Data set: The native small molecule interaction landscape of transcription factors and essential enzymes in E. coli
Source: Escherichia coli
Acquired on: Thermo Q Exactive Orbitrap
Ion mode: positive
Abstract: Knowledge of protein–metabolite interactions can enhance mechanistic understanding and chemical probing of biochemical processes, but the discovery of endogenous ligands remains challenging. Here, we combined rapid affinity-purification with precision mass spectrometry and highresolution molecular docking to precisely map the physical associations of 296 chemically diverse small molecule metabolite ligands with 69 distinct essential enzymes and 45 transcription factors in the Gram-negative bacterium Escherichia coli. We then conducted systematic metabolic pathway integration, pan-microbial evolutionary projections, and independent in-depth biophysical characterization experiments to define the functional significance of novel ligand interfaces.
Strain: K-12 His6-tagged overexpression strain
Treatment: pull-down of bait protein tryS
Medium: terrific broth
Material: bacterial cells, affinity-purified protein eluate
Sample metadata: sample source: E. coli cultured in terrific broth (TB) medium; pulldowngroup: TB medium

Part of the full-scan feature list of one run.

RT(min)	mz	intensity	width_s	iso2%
0.16	366.187	3.7e4	15	-
0.26	223.060	1.8e4	9	-
0.31	241.231	4.2e4	12	-
0.31	167.992	2.0e4	21	-
0.35	365.147	3.6e4	10	-
0.35	242.045	2.9e4	14	-
0.35	214.034	2.9e4	12	-
0.37	306.170	3.7e4	27	-
0.37	258.003	3.2e4	12	-
0.41	293.243	4.2e4	23	-
0.41	208.896	2.6e4	24	-
0.43	307.991	4.3e4	9	-
0.48	183.915	2.2e4	13	-
0.50	233.022	4.0e4	15	-
0.50	366.850	3.7e4	12	-
0.50	245.093	3.1e4	12	-
0.52	261.162	5.1e4	28	-
0.52	142.016	3.2e4	23	-
0.52	204.247	2.6e4	8	-
0.56	279.172	4.0e4	26	-
0.56	443.973	3.4e4	18	-
0.58	286.865	3.2e4	8	-
0.61	246.077	2.9e4	37	-
0.63	248.128	3.2e4	15	-
0.65	193.050	1.8e4	12	-
0.69	159.149	3.7e4	28	-
0.71	503.084	3.0e4	14	-
0.74	183.042	2.5e4	15	-
0.78	338.009	5.7e4	15	-
0.82	329.246	5.0e4	10	-
0.82	196.070	3.2e4	19	-
0.82	443.973	2.9e4	10	-
1.34	108.081	7.0e4	21	-
1.40	202.216	5.8e4	14	-
1.44	319.894	5.9e4	8	-
1.44	118.020	5.0e4	9	-
1.46	322.037	6.8e4	31	-
1.50	118.259	5.8e4	27	-
1.52	553.129	4.5e4	5	-
1.54	709.185	5.5e4	191	-
1.54	753.906	4.6e4	16	-
1.54	184.188	4.2e4	7	-
1.56	292.180	5.3e4	19	-
1.56	877.816	4.8e4	17	-
1.58	302.004	6.3e4	14	-
1.58	302.228	6.1e4	35	-
1.62	258.216	6.3e4	29	-
1.66	826.736	4.6e4	24	-
1.71	165.136	4.8e4	13	-
1.71	778.827	4.3e4	23	-
1.71	239.088	3.8e4	17	-
1.73	990.756	4.7e4	15	-
1.81	118.150	3.9e4	17	-
1.83	159.149	4.5e4	38	-
1.83	1188.590	3.9e4	11	-
1.86	178.158	4.8e4	10	-
1.86	327.855	3.9e4	26	-
1.86	185.888	3.7e4	10	-
1.88	261.883	4.3e4	11	-
1.90	134.117	4.0e4	27	-
1.94	260.886	6.3e4	44	-
1.94	282.044	3.3e4	10	-
1.98	156.918	4.1e4	18	-
2.00	224.257	3.9e4	17	-
2.00	139.987	3.6e4	14	-
2.03	221.892	5.7e4	73	-
2.05	462.819	5.6e4	22	-
2.05	222.889	4.2e4	32	-
2.05	1391.370	4.1e4	38	-
2.09	224.912	3.3e4	12	-
2.11	568.783	3.9e4	41	-
2.13	334.873	5.6e4	30	-
2.15	261.883	5.0e4	14	-
2.15	217.084	4.4e4	26	-
2.15	418.855	3.2e4	15	-
2.15	275.913	3.1e4	10	-
2.18	502.811	4.6e4	24	-
2.18	132.157	2.5e4	12	-
2.20	160.901	6.1e4	23	-
2.20	654.829	2.8e4	9	-
2.22	579.934	3.3e4	8	-
2.22	581.997	2.6e4	13	-
2.24	180.901	4.5e4	17	-
2.26	293.243	5.4e4	27	-
2.26	330.875	3.0e4	12	-
2.28	202.083	5.3e4	40	-
2.28	241.231	4.4e4	10	-
2.28	282.021	3.8e4	9	-
2.30	134.117	3.7e4	37	-
2.35	329.246	3.2e4	19	-
2.35	116.107	2.6e4	8	-
2.37	218.045	5.4e4	42	-
2.37	201.069	3.2e4	17	-
2.37	363.196	3.1e4	9	-
2.41	327.855	3.3e4	6	-
2.45	117.986	2.5e4	14	-
2.45	575.916	2.5e4	8	-
2.48	158.986	6.4e4	12	-
2.48	579.934	2.8e4	9	-
2.50	222.086	4.1e4	10	-
